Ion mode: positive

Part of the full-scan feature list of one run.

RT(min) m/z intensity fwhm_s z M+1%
10.61 141.958 5.4e1 38 - -
10.61 133.977 3.5e1 18 - -
10.64 140.990 5.9e1 29 - -
10.88 138.980 5.0e1 12 - -
10.90 111.017 1.4e2 9 - -
10.90 101.507 5.9e1 66 - -
10.90 154.966 2.4e1 34 - -
11.04 184.985 5.9e1 74 - -
11.05 100.011 7.0e1 530 - -
11.05 113.964 6.8e1 112 - -
11.05 112.015 6.4e1 5 - -
11.05 243.883 3.1e1 30 - -
11.07 158.961 4.6e1 32 - -
11.17 133.974 5.1e1 50 - -
11.22 182.960 2.4e1 21 - -
11.27 100.958 2.4e1 23 - -
11.34 112.015 4.4e1 11 - -
11.44 112.015 3.4e1 7 - -
11.48 142.989 2.5e1 15 - -
11.49 243.885 3.8e1 27 1 26
11.53 182.961 2.5e1 14 - -
11.55 184.987 4.9e1 7 - -
11.55 158.964 3.6e1 7 - -
11.60 186.979 3.4e1 5 - -
11.60 154.966 2.3e1 19 - -
11.63 112.016 4.9e1 5 - -
11.63 101.967 3.6e1 7 - -
11.63 158.960 3.0e1 7 - -
11.68 243.885 4.4e1 87 - -
11.73 145.954 5.8e1 143 1 12
11.83 138.981 5.8e1 16 - -
11.83 101.965 4.3e1 113 - -
11.83 158.963 3.3e1 10 - -
11.83 186.982 3.1e1 13 - -
11.85 158.959 3.4e1 13 - -
11.87 184.986 5.9e1 18 - -
11.90 142.993 2.3e1 12 - -
11.92 141.956 5.1e1 13 - -
11.92 528.404 2.3e1 17 1 39
11.94 139.987 4.4e1 49 - -
11.94 528.413 2.9e1 7 - -
12.00 158.965 2.7e1 6 - -
12.12 111.017 1.6e2 8 - -
12.12 112.015 6.3e1 4 - -
12.12 111.517 2.4e1 8 - -
12.17 158.962 2.9e1 38 - -
12.24 141.957 4.1e1 10 - -
12.26 182.961 3.2e1 21 - -
12.31 140.993 5.2e1 18 - -
12.34 101.010 3.9e1 24 - -
12.34 141.959 3.7e1 9 - -
12.38 135.972 2.4e1 12 - -
12.40 182.964 3.0e1 4 - -
12.41 184.984 5.9e1 30 - -
12.41 101.073 2.3e1 15 - -
12.45 112.015 4.3e1 14 - -
12.48 371.099 9.9e1 6 - -
12.48 297.081 3.9e1 6 - -
12.51 137.966 2.3e1 5 - -
12.53 149.023 5.0e1 9 - -
12.53 279.157 3.2e1 5 - -
12.53 205.089 3.1e1 7 - -
12.55 182.960 2.8e1 10 - -
12.65 111.017 1.4e2 35 - -
12.67 101.008 3.8e1 88 - -
12.68 182.963 3.6e1 32 - -
12.72 139.987 3.6e1 35 - -
12.74 243.880 3.3e1 14 - -
12.74 101.966 2.9e1 8 - -
12.75 187.924 2.2e1 10 - -
12.79 113.962 4.3e1 10 - -
12.84 101.964 3.6e1 35 - -
12.84 139.987 3.2e1 14 - -
12.91 140.994 4.9e1 19 - -
12.97 133.975 3.8e1 52 - -
13.02 182.959 3.7e1 23 - -
13.02 141.958 2.8e1 33 - -
13.04 101.967 3.2e1 24 - -
13.06 145.955 4.9e1 54 - -
13.11 141.956 2.4e1 4 - -
13.21 112.015 6.6e1 10 - -
13.21 101.070 2.7e1 31 - -
13.23 139.984 2.8e1 9 - -
13.25 184.986 4.9e1 27 - -
13.25 139.989 2.9e1 22 - -
13.28 113.964 4.3e1 49 - -
13.31 117.959 5.6e1 44 - -
13.35 140.995 3.8e1 11 - -
13.38 243.882 4.1e1 33 - -
13.52 138.978 5.0e1 51 - -
13.52 139.986 3.1e1 30 - -
13.55 140.995 3.8e1 15 - -
13.55 746.555 3.2e1 10 - -
13.57 184.981 4.8e1 8 1 13
13.57 702.524 3.7e1 6 - -
13.60 101.506 3.9e1 39 - -
13.62 111.017 1.7e2 5 - -
13.62 112.016 6.8e1 7 - -
13.65 101.072 3.1e1 16 - -
13.69 138.979 4.1e1 7 - -
